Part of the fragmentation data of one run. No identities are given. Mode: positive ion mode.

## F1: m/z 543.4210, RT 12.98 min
115.0518 : 81
123.1133 : 87
126.0864 : 93
138.0486 : 90
161.1346 : 97
184.0498 : 85
185.1111 : 88
204.9868 : 82
206.0155 : 87
214.8849 : 97
216.8474 : 102
241.0752 : 96
270.1971 : 92
273.0538 : 85
313.2472 : 92
327.2975 : 84
338.1783 : 90
349.2296 : 84
355.2570 : 129
357.2917 : 90
377.1853 : 87
458.2428 : 102
481.4296 : 84
487.7349 : 93
491.2972 : 132
495.2287 : 84
509.6707 : 82
543.4244 : 999

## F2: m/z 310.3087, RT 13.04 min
95.0846 : 80
123.1132 : 70
133.9664 : 74
135.8711 : 80
136.1284 : 86
142.1184 : 85
147.1141 : 77
149.1341 : 86
154.1198 : 80
154.9748 : 73
160.0865 : 101
164.8766 : 104
164.9236 : 71
165.1049 : 77
167.8851 : 71
181.0204 : 87
187.0170 : 71
188.1223 : 76
190.0876 : 85
191.1854 : 70
197.0648 : 71
198.1910 : 77
213.1371 : 73
236.8776 : 74
267.1148 : 80
271.2860 : 76
272.8775 : 87
310.3098 : 999

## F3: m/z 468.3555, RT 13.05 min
92.9434 : 86
116.1074 : 77
135.1191 : 80
140.0690 : 88
141.9336 : 88
155.0111 : 109
169.0151 : 83
181.1407 : 84
186.0656 : 196
188.0623 : 87
190.0766 : 84
208.0201 : 128
241.0750 : 77
245.0789 : 84
263.1048 : 76
303.9241 : 76
305.2791 : 76
307.1693 : 76
331.1744 : 91
377.2081 : 80
378.2147 : 79
383.0795 : 88
395.2400 : 88
414.2369 : 81
421.2426 : 88
424.3343 : 86
466.2828 : 80
468.3589 : 999

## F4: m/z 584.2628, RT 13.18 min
227.1169 : 35
286.1306 : 185
287.1339 : 44
299.1392 : 999
300.1419 : 177
584.2608 : 33

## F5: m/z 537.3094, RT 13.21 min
111.0448 : 79
112.1136 : 58
141.0116 : 66
146.9550 : 61
189.1297 : 58
211.1744 : 65
226.9315 : 70
256.2694 : 89
268.8883 : 65
271.1191 : 64
285.1068 : 73
294.9573 : 69
305.0862 : 63
322.2394 : 59
335.1983 : 70
363.1718 : 105
367.1767 : 83
372.1602 : 64
381.7930 : 59
399.7925 : 59
408.0941 : 63
409.1778 : 78
468.1158 : 64
502.4964 : 87
535.2826 : 61
535.3259 : 75
535.4366 : 88
537.3073 : 999

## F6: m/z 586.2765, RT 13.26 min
271.1066 : 35
286.1306 : 152
287.1337 : 33
288.1456 : 300
289.1494 : 40
299.1390 : 999
300.1415 : 214
301.1542 : 934
302.1568 : 150
586.2764 : 39

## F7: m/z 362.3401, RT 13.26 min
95.0982 : 100
105.0687 : 173
107.0822 : 96
124.0745 : 136
128.0604 : 106
137.0973 : 98
149.1414 : 114
154.1236 : 186
160.1193 : 104
161.1357 : 109
169.1211 : 116
170.1541 : 164
170.1878 : 100
196.1702 : 165
205.2002 : 95
222.1832 : 108
237.0735 : 98
247.0840 : 95
252.1495 : 96
257.2728 : 143
260.1246 : 96
270.0892 : 104
282.0842 : 100
289.2479 : 149
306.2798 : 103
316.2693 : 111
345.3105 : 96
362.3396 : 999

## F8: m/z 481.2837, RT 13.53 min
107.0699 : 72
109.0659 : 74
111.1161 : 69
115.0518 : 65
137.1313 : 76
155.0144 : 70
159.1875 : 71
166.9747 : 87
189.0013 : 67
195.0388 : 76
195.0998 : 67
198.9473 : 75
219.1276 : 67
229.1317 : 77
247.0122 : 71
250.1178 : 72
258.1280 : 74
268.1880 : 83
299.1301 : 70
319.2989 : 67
321.2020 : 69
321.3124 : 87
345.2247 : 69
375.2266 : 88
425.8181 : 65
438.1374 : 72
466.2813 : 71
481.2825 : 999

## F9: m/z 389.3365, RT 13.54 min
93.0680 : 55
97.0720 : 53
107.0843 : 53
121.0269 : 95
121.1013 : 54
126.0998 : 56
145.0648 : 55
149.0213 : 999
159.1198 : 57
218.1577 : 54
243.1314 : 53
283.2673 : 55
295.1623 : 60
298.0996 : 53
316.9448 : 69
321.0702 : 60
325.1111 : 55
343.3151 : 108
345.1997 : 55
345.2957 : 59
348.1902 : 57
351.1936 : 53
355.2781 : 64
356.8637 : 64
369.2135 : 54
370.2799 : 59
387.2147 : 55
389.3370 : 157

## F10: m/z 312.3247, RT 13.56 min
93.0738 : 70
94.1200 : 78
107.0843 : 68
108.9083 : 68
116.1056 : 66
117.0733 : 59
125.0996 : 73
135.1147 : 59
137.0997 : 102
149.1343 : 69
158.9970 : 86
161.0892 : 63
167.0056 : 67
169.0695 : 66
175.1137 : 72
180.0030 : 84
190.0895 : 100
200.8923 : 62
201.2080 : 63
211.8739 : 62
267.1667 : 64
270.2788 : 62
271.1652 : 70
272.2038 : 67
281.1904 : 75
295.0532 : 67
310.3103 : 86
312.3269 : 999

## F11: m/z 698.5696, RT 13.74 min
175.1484 : 43
229.1611 : 40
257.1861 : 45
306.2778 : 999
307.2826 : 218
308.2858 : 51
321.2590 : 56
322.2570 : 39
324.2885 : 236
325.2954 : 36
326.3046 : 58
339.2665 : 112
340.2668 : 49
355.0687 : 77
695.5096 : 33

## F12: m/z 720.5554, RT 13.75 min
117.0898 : 147
133.0821 : 72
137.1346 : 80
163.1467 : 68
177.0708 : 68
202.1662 : 68
203.1836 : 77
204.1850 : 73
205.1319 : 106
217.0640 : 77
241.1307 : 69
275.1236 : 83
292.1885 : 69
309.2319 : 78
313.0466 : 79
319.2527 : 72
332.2245 : 68
346.1088 : 74
377.1697 : 76
480.2744 : 69
536.5090 : 77
556.5397 : 78
557.2727 : 69
589.2949 : 72
617.5497 : 72
628.4497 : 83
715.1495 : 87
720.5518 : 999

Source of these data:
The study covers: Homo sapiens, Rattus norvegicus
Mass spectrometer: maXis
Preparation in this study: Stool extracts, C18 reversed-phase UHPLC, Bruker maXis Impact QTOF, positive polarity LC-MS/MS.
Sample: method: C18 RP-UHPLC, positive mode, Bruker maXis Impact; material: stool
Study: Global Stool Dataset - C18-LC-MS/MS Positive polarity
